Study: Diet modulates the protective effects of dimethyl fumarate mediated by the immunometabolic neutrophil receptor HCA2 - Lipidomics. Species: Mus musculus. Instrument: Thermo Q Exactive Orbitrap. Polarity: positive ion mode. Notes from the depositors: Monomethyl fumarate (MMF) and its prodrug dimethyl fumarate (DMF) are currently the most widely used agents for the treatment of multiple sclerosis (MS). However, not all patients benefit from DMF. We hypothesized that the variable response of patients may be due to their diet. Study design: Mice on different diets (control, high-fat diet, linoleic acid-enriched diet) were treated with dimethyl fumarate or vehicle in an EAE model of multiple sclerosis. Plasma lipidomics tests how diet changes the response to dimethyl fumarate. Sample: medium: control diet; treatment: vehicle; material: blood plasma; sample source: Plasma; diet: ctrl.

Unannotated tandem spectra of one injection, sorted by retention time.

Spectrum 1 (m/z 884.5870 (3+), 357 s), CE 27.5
Ion m/z = 1432.544; 915.633; 873.104; 689.562; 419.230; 375.200; 371.230; 331.176; 327.205; 323.259; 311.290; 310.283; 309.280; 308.267; 307.264; 287.149; 283.263; 283.176; 246.991; 239.151; 221.139; 195.123
rel_int = 2; 2; 2; 2; 2; 3; 4; 2; 3; 2; 2; 19; 100; 5; 18; 2; 4; 6; 2; 3; 3; 3

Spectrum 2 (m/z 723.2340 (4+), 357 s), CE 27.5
Ion m/z = 1718.683; 1292.304; 1137.121; 417.608; 376.618; 310.283; 309.279; 283.265; 245.515
rel_int = 8; 7; 7; 6; 7; 20; 100; 12; 5

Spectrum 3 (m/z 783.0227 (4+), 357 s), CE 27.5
Ion m/z = 2515.083; 803.099; 773.264; 521.789; 507.286; 310.282; 309.279; 284.267; 283.264; 282.253; 281.248
rel_int = 6; 5; 5; 5; 6; 25; 100; 11; 45; 5; 25

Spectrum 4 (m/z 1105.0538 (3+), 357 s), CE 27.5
Ion m/z = 2676.914; 1464.080; 1185.004; 707.033; 588.804; 537.724; 419.019; 401.570; 318.931; 310.283; 309.280; 274.806
rel_int = 8; 6; 6; 7; 6; 7; 6; 5; 5; 12; 100; 4

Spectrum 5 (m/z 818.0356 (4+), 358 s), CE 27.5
Ion m/z = 1601.293; 663.184; 622.488; 605.094; 600.388; 534.023; 526.309; 507.659; 507.566; 507.280; 459.281; 419.232; 415.257; 371.230; 310.283; 309.280; 287.148; 283.265; 283.174; 265.254; 243.122; 239.152
rel_int = 3; 2; 2; 2; 2; 2; 2; 2; 3; 3; 2; 2; 3; 3; 14; 100; 2; 4; 3; 2; 2; 2

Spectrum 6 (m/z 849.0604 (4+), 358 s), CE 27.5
Ion m/z = 327.203; 311.291; 310.283; 309.279; 307.263; 284.267; 283.264; 283.177; 239.148
rel_int = 2; 3; 18; 100; 6; 3; 21; 3; 3

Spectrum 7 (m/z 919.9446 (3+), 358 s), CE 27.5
Ion m/z = 1348.252; 415.258; 408.436; 325.314; 325.276; 311.289; 310.283; 309.279; 307.264; 283.264; 240.342; 239.150; 219.958; 214.495
rel_int = 7; 9; 6; 6; 5; 7; 16; 100; 10; 66; 6; 6; 5; 5

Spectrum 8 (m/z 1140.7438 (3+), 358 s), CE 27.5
Ion m/z = 2734.170; 1190.703; 837.620; 653.361; 595.717; 310.282; 309.279
rel_int = 16; 11; 14; 11; 10; 35; 100

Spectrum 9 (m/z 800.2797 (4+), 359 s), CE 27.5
Ion m/z = 3082.887; 1600.928; 1277.924; 547.335; 507.274; 463.254; 419.229; 415.254; 375.205; 371.229; 353.306; 331.176; 327.202; 310.283; 309.280; 283.264; 283.176; 265.253; 243.123; 239.151; 221.139; 219.124
rel_int = 1; 1; 1; 1; 1; 2; 2; 2; 1; 2; 2; 1; 2; 17; 100; 3; 3; 2; 1; 2; 2; 1

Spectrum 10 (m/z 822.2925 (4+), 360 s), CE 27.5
Ion m/z = 1546.536; 1379.455; 829.822; 507.286; 463.255; 459.280; 419.230; 415.258; 375.203; 371.229; 353.306; 331.177; 327.202; 311.289; 310.284; 309.280; 283.265; 283.176; 265.253; 247.243; 243.124; 239.150
rel_int = 1; 1; 1; 2; 1; 2; 2; 3; 1; 2; 2; 1; 2; 1; 17; 100; 3; 3; 2; 1; 1; 3

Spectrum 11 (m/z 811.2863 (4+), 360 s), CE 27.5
Ion m/z = 1487.528; 1473.786; 551.305; 507.418; 503.310; 459.274; 419.227; 375.201; 371.228; 353.305; 331.174; 327.204; 311.290; 310.283; 309.280; 307.264; 287.150; 283.263; 283.176; 265.253; 243.124; 239.150
rel_int = 1; 1; 1; 1; 2; 1; 1; 2; 2; 2; 2; 2; 1; 13; 100; 2; 2; 2; 3; 2; 1; 2

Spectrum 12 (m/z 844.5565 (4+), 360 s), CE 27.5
Ion m/z = 2954.223; 969.950; 844.548; 785.476; 661.482; 463.253; 459.284; 415.257; 375.203; 371.229; 353.306; 331.175; 327.203; 311.285; 310.283; 309.280; 309.251; 283.263; 283.177; 265.254; 243.123; 239.149
rel_int = 2; 1; 1; 4; 5; 2; 2; 2; 2; 2; 2; 1; 3; 2; 19; 100; 1; 2; 2; 2; 1; 2

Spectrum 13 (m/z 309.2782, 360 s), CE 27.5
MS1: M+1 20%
Ion m/z = 309.279; 275.433; 219.708; 136.417; 94.239; 92.745; 91.951; 82.514; 72.856; 72.730; 67.587; 63.731; 58.249; 54.709; 53.495; 51.489
rel_int = 100; 19; 19; 20; 17; 16; 95; 19; 18; 21; 16; 16; 15; 16; 16; 15

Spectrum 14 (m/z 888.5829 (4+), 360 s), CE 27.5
Ion m/z = 1026.996; 399.565; 383.788; 352.990; 310.284; 309.315; 309.280; 308.415; 307.264; 287.148; 283.176
rel_int = 4; 4; 3; 4; 20; 6; 100; 3; 4; 4; 4

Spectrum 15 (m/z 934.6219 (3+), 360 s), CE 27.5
Ion m/z = 1706.901; 794.014; 591.995; 334.445; 327.203; 317.033; 310.284; 309.280; 284.267; 283.293; 283.264; 283.177; 239.149; 223.400
rel_int = 6; 6; 4; 4; 4; 4; 12; 100; 12; 6; 75; 6; 4; 3

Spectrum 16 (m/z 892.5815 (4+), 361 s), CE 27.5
Ion m/z = 504.450; 415.255; 371.229; 331.173; 310.283; 309.280; 307.264; 283.263; 283.177
rel_int = 3; 3; 4; 3; 12; 100; 8; 10; 4

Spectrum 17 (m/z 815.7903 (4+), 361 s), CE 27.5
Ion m/z = 3132.427; 1556.249; 813.736; 311.292; 310.284; 309.279; 307.265; 297.445; 283.264; 283.176; 235.789
rel_int = 10; 7; 7; 8; 26; 100; 6; 6; 49; 8; 6

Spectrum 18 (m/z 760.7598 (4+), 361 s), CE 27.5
Ion m/z = 872.843; 324.071; 310.284; 309.279; 283.264; 258.302; 210.774
rel_int = 10; 7; 16; 100; 58; 6; 6

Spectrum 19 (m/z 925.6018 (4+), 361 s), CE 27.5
Ion m/z = 2854.987; 2629.312; 824.476; 543.341; 455.667; 375.326; 311.293; 310.284; 309.280; 302.888; 292.007; 283.263; 261.053
rel_int = 8; 8; 7; 6; 5; 6; 5; 19; 100; 5; 4; 12; 5

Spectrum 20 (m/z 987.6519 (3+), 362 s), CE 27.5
Ion m/z = 463.256; 415.257; 375.204; 371.228; 353.306; 331.177; 327.202; 310.283; 309.280; 307.263; 283.175; 265.253; 243.123; 239.150; 221.139
rel_int = 1; 1; 1; 2; 2; 1; 2; 14; 100; 2; 2; 2; 2; 2; 1

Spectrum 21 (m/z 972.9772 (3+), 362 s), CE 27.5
Ion m/z = 507.282; 463.255; 419.228; 415.254; 375.203; 371.228; 353.306; 331.177; 327.203; 311.287; 310.283; 309.280; 307.264; 287.149; 283.264; 283.177; 265.253; 243.124; 239.149; 221.138; 219.123
rel_int = 1; 2; 1; 1; 1; 1; 1; 1; 3; 1; 16; 100; 2; 1; 2; 3; 2; 1; 1; 2; 1

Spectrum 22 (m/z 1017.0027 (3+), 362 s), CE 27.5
Ion m/z = 507.282; 419.230; 415.255; 371.229; 353.307; 331.175; 327.202; 310.283; 309.280; 307.263; 283.176; 265.253; 239.150
rel_int = 1; 1; 2; 2; 2; 1; 2; 15; 100; 1; 3; 1; 2

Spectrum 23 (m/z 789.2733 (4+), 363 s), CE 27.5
Ion m/z = 831.916; 459.283; 415.255; 375.202; 371.229; 331.177; 327.203; 310.283; 309.280; 287.152; 283.265; 283.176; 265.254; 239.149; 221.139
rel_int = 1; 2; 1; 1; 2; 2; 2; 16; 100; 2; 4; 3; 2; 4; 1

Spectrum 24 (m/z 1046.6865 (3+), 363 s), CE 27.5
Ion m/z = 507.283; 463.252; 415.255; 371.231; 353.307; 327.202; 310.283; 309.280; 283.176; 273.258; 265.254; 243.123; 239.149; 225.111; 221.139
rel_int = 2; 1; 1; 1; 2; 2; 21; 100; 2; 1; 1; 1; 1; 1; 1

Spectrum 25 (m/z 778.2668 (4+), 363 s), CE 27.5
Ion m/z = 2749.570; 503.313; 463.253; 459.279; 419.228; 415.255; 371.229; 353.306; 327.201; 311.293; 310.283; 309.280; 287.151; 283.264; 283.175; 265.254; 243.123; 239.149; 221.139
rel_int = 1; 1; 1; 1; 1; 2; 2; 2; 2; 1; 18; 100; 1; 4; 3; 3; 1; 3; 2

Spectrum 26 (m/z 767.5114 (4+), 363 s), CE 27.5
Ion m/z = 683.059; 507.627; 503.299; 459.282; 419.230; 415.255; 371.231; 353.307; 331.174; 327.203; 311.285; 310.283; 309.280; 287.149; 284.268; 283.264; 283.176; 281.248; 265.255; 247.243; 239.150; 221.140
rel_int = 1; 2; 1; 1; 1; 2; 2; 2; 1; 2; 2; 21; 100; 2; 1; 7; 2; 3; 1; 1; 3; 1

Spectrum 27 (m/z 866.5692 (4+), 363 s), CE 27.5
Ion m/z = 2141.101; 1285.198; 1139.277; 437.112; 419.230; 363.432; 353.305; 327.204; 311.289; 310.283; 309.280; 283.262; 283.176; 265.253; 239.149
rel_int = 3; 2; 3; 2; 2; 2; 2; 4; 3; 21; 100; 2; 2; 3; 3

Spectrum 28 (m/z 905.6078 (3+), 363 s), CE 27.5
Ion m/z = 2235.423; 2108.553; 1705.362; 1435.134; 1281.600; 1105.365; 920.405; 629.034; 415.255; 325.359; 310.283; 309.280; 300.051; 299.564; 284.267; 283.264; 244.621
rel_int = 8; 7; 8; 7; 7; 6; 6; 6; 5; 5; 17; 100; 4; 5; 12; 62; 4

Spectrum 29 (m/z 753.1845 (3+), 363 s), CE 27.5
Ion m/z = 1913.690; 873.867; 671.972; 589.624; 310.283; 309.279; 283.264; 282.252; 281.249; 200.512; 184.074; 177.112
rel_int = 7; 6; 6; 6; 24; 100; 8; 6; 35; 4; 10; 12

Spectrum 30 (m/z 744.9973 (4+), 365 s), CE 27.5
Ion m/z = 1224.563; 1210.033; 1110.505; 955.759; 720.818; 717.683; 508.287; 375.204; 353.309; 310.282; 309.279; 283.264; 283.175; 239.148; 219.124
rel_int = 4; 3; 3; 3; 3; 3; 4; 3; 3; 15; 100; 7; 4; 3; 2

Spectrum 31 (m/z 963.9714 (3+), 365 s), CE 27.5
Ion m/z = 2772.373; 2612.659; 2483.401; 1704.365; 1281.668; 1125.930; 996.300; 674.372; 375.203; 327.201; 310.313; 310.284; 309.280; 284.267; 283.264; 283.233; 283.177; 239.149; 204.145
rel_int = 5; 4; 4; 4; 4; 4; 4; 3; 4; 4; 3; 17; 100; 13; 76; 4; 6; 3; 2

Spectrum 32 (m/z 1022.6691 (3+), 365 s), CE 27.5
Ion m/z = 1687.761; 918.875; 310.284; 309.280; 307.264; 283.264; 283.176
rel_int = 7; 6; 18; 100; 13; 29; 10

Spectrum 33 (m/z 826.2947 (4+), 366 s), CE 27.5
Ion m/z = 3044.814; 1181.865; 419.232; 323.261; 311.287; 310.282; 309.280; 307.265; 306.728; 283.265; 239.149
rel_int = 5; 4; 4; 6; 4; 21; 100; 9; 4; 21; 5

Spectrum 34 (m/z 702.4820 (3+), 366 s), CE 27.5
Ion m/z = 1176.902; 893.860; 769.525; 722.197; 490.999; 429.555; 310.285; 309.281; 272.236; 247.387; 201.903; 184.074; 172.225
rel_int = 25; 23; 22; 22; 18; 21; 19; 100; 17; 14; 17; 16; 11

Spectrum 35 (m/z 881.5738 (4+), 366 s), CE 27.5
Ion m/z = 828.493; 828.167; 744.507; 622.077; 527.795; 448.466; 412.746; 310.284; 309.310; 309.279; 296.145; 283.264; 265.159; 258.269; 252.170
rel_int = 8; 9; 9; 8; 8; 7; 6; 24; 10; 100; 6; 11; 6; 6; 6

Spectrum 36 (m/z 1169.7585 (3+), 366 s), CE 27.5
Ion m/z = 1324.305; 1244.321; 653.364; 467.893; 371.231; 352.350; 326.111; 310.282; 309.280; 290.588
rel_int = 19; 21; 15; 17; 14; 16; 13; 23; 100; 14

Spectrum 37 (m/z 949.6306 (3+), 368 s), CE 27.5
Ion m/z = 1260.384; 578.860; 559.530; 415.255; 359.263; 327.205; 310.283; 309.280; 294.001; 284.267; 283.264; 283.175; 239.149; 231.702
rel_int = 4; 4; 4; 4; 3; 4; 17; 100; 3; 11; 93; 6; 4; 3

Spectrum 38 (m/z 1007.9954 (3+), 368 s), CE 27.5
Ion m/z = 1596.291; 1050.554; 966.391; 777.039; 628.319; 618.482; 410.762; 327.202; 310.283; 309.279; 283.264; 283.176; 265.577; 231.810
rel_int = 6; 6; 7; 6; 6; 6; 5; 5; 17; 100; 57; 7; 4; 4

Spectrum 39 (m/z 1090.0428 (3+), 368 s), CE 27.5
Ion m/z = 1772.308; 1198.366; 553.807; 327.205; 310.284; 309.314; 309.279; 288.165; 273.813; 253.388; 249.665
rel_int = 6; 6; 4; 6; 18; 4; 100; 4; 3; 3; 4

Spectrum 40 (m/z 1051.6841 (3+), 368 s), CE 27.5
Ion m/z = 1051.680; 530.013; 327.202; 310.282; 309.279; 283.266; 260.243; 242.057; 224.055
rel_int = 8; 6; 7; 12; 100; 7; 5; 5; 5

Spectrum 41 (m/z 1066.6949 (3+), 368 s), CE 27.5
Ion m/z = 684.739; 618.990; 310.283; 309.280; 307.260; 283.264; 283.175; 273.261; 264.161
rel_int = 7; 8; 21; 100; 8; 14; 8; 6; 6

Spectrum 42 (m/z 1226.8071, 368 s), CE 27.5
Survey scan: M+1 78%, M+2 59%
Ion m/z = 843.119; 529.412; 507.589; 447.965; 388.370; 259.170; 242.153; 203.108; 91.954; 91.948; 89.060
rel_int = 6; 5; 6; 6; 5; 100; 6; 7; 9; 10; 8

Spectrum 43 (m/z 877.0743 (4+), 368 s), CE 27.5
Ion m/z = 1792.905; 857.375; 856.845; 311.292; 310.284; 309.280; 283.265; 281.248; 278.932; 270.493
rel_int = 6; 6; 5; 4; 25; 100; 9; 5; 4; 4

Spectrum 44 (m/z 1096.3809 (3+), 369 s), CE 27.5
Ion m/z = 2210.106; 1731.056; 1236.666; 887.264; 833.782; 773.308; 487.243; 388.516; 386.222; 336.153; 324.339; 323.327; 310.284; 309.280; 283.175; 282.978; 262.913
rel_int = 14; 13; 13; 15; 13; 12; 10; 9; 11; 9; 11; 9; 18; 100; 9; 9; 9

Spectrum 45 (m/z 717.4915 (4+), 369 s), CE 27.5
Ion m/z = 1429.978; 1181.417; 881.712; 853.380; 649.431; 545.532; 361.456; 309.279; 307.265; 299.791; 283.264
rel_int = 20; 22; 19; 21; 25; 20; 21; 100; 22; 17; 30

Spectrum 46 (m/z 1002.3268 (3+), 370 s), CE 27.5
Ion m/z = 463.255; 459.282; 415.255; 375.202; 371.229; 353.307; 331.177; 327.203; 310.283; 309.280; 307.265; 287.149; 283.175; 265.254; 239.149; 221.139
rel_int = 1; 1; 1; 1; 2; 2; 1; 2; 15; 100; 1; 1; 2; 1; 2; 1

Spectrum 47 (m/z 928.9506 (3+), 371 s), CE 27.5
Ion m/z = 459.282; 419.229; 415.253; 375.202; 371.230; 353.306; 331.176; 327.203; 310.283; 309.280; 307.263; 287.150; 283.264; 283.175; 265.253; 247.242; 243.123; 239.150; 221.139; 199.096; 195.123
rel_int = 1; 2; 1; 1; 2; 2; 1; 3; 16; 100; 2; 2; 2; 4; 1; 1; 2; 2; 2; 1; 1

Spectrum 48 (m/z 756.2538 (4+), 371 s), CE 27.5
Ion m/z = 2345.423; 795.961; 552.955; 528.688; 489.014; 488.022; 459.280; 375.202; 353.304; 331.179; 327.202; 310.283; 309.280; 309.251; 287.150; 283.264; 283.175; 265.254; 243.122; 239.150
rel_int = 3; 2; 2; 2; 2; 2; 3; 2; 2; 2; 3; 18; 100; 1; 2; 5; 3; 2; 2; 3

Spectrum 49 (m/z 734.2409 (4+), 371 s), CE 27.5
Ion m/z = 1137.612; 905.530; 826.935; 789.050; 648.173; 590.977; 310.283; 309.279; 283.264; 283.177; 265.253
rel_int = 5; 5; 6; 6; 5; 5; 16; 100; 9; 5; 4

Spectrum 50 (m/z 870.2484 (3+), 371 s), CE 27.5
Ion m/z = 1156.953; 563.385; 559.231; 415.255; 375.205; 371.227; 353.215; 327.202; 325.630; 310.283; 309.280; 307.264; 287.151; 283.264; 283.177; 243.123; 239.149; 205.208; 195.123
rel_int = 2; 2; 2; 2; 2; 2; 2; 3; 2; 19; 100; 6; 3; 6; 5; 2; 3; 2; 2

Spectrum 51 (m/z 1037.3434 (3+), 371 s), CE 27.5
Ion m/z = 1367.431; 969.583; 945.362; 883.371; 599.666; 485.980; 327.201; 310.284; 309.280; 283.265; 283.180; 279.692
rel_int = 8; 7; 7; 8; 6; 7; 7; 13; 100; 19; 6; 5

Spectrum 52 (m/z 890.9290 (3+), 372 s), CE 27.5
Ion m/z = 2611.791; 1468.062; 1060.118; 976.075; 530.223; 478.503; 417.525; 349.703; 310.284; 309.280; 284.267; 283.264; 248.644; 215.499; 194.850
rel_int = 10; 8; 8; 9; 7; 8; 6; 6; 24; 100; 8; 96; 5; 5; 5

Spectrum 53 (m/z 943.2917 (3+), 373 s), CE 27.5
Ion m/z = 507.284; 463.254; 419.229; 415.255; 375.203; 371.229; 353.307; 331.176; 327.202; 311.287; 310.283; 309.280; 287.149; 283.175; 265.254; 243.123; 239.149; 221.138; 195.124
rel_int = 1; 1; 2; 1; 2; 1; 2; 1; 3; 1; 16; 100; 1; 2; 1; 1; 2; 1; 1

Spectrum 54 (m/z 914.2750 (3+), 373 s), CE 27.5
Ion m/z = 463.256; 419.229; 415.257; 375.203; 371.229; 353.307; 331.176; 327.203; 311.288; 310.283; 309.280; 307.265; 287.148; 283.264; 283.176; 265.254; 243.124; 239.150; 221.139; 199.097; 195.123
rel_int = 1; 2; 1; 2; 2; 2; 2; 3; 1; 17; 100; 2; 2; 2; 3; 2; 1; 2; 1; 1; 1

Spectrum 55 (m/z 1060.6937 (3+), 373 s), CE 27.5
Ion m/z = 1778.689; 1776.131; 1028.588; 984.028; 891.344; 863.035; 823.449; 747.025; 451.221; 425.207; 419.236; 368.374; 327.203; 310.284; 309.280; 288.592; 265.252; 221.139
rel_int = 3; 3; 2; 2; 2; 2; 2; 2; 2; 2; 2; 2; 2; 15; 100; 2; 2; 2

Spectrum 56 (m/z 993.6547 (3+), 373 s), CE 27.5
Ion m/z = 1164.727; 686.123; 554.841; 327.203; 310.282; 309.280; 284.267; 283.264; 283.176; 263.087; 239.151
rel_int = 6; 5; 5; 4; 21; 100; 10; 62; 7; 4; 5

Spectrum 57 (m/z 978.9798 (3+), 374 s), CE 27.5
Ion m/z = 2617.904; 1827.238; 1474.032; 765.108; 586.795; 554.032; 456.161; 371.227; 331.268; 331.178; 317.044; 310.283; 309.280; 307.295; 307.265; 287.149; 284.267; 283.294; 283.264; 283.176; 239.151
rel_int = 5; 4; 5; 4; 4; 4; 3; 4; 3; 4; 3; 21; 100; 4; 18; 4; 11; 6; 78; 7; 3

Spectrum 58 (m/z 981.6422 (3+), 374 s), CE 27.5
Ion m/z = 2224.842; 864.847; 541.377; 460.006; 453.676; 368.652; 331.816; 311.294; 310.284; 309.280; 283.264; 279.121; 265.251; 261.189; 247.447; 243.124; 239.031; 202.241
rel_int = 5; 4; 4; 4; 4; 4; 3; 5; 16; 100; 10; 3; 3; 3; 3; 3; 3; 3

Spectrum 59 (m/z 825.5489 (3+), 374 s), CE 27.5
Ion m/z = 2408.727; 2106.378; 2017.743; 1890.163; 1524.421; 1118.758; 375.201; 310.284; 309.280; 307.265; 283.265; 270.315; 267.073; 185.077; 184.074; 177.113
rel_int = 10; 9; 9; 10; 9; 8; 7; 19; 100; 12; 7; 6; 5; 6; 44; 9

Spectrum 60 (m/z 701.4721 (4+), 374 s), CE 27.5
Ion m/z = 1788.958; 1654.881; 1622.795; 1261.538; 709.610; 632.369; 584.476; 584.378; 505.007; 448.575; 309.280; 283.265; 219.700; 194.259
rel_int = 22; 23; 21; 21; 22; 21; 18; 21; 19; 22; 100; 21; 16; 13

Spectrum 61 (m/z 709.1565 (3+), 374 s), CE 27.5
Ion m/z = 1600.325; 998.051; 722.429; 719.035; 684.092; 535.723; 507.137; 502.802; 459.666; 391.782; 310.286; 309.280; 281.248; 257.941; 232.806; 177.113; 167.886
rel_int = 12; 12; 12; 11; 10; 11; 10; 11; 11; 11; 22; 100; 48; 8; 8; 10; 6

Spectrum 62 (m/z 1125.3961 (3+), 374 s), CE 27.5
Ion m/z = 2916.696; 1279.217; 1083.999; 674.643; 556.737; 407.554; 372.942; 327.790; 310.285; 309.280; 277.246; 253.725
rel_int = 33; 25; 26; 22; 20; 22; 20; 18; 22; 100; 18; 15

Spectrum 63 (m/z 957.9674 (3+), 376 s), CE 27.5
Ion m/z = 507.281; 463.256; 419.230; 415.257; 375.203; 371.228; 353.305; 335.296; 327.201; 311.287; 310.283; 309.280; 307.264; 287.150; 283.176; 265.253; 243.123; 239.149; 221.139; 199.097
rel_int = 1; 1; 1; 1; 2; 2; 2; 1; 2; 1; 15; 100; 1; 1; 2; 2; 1; 2; 1; 1
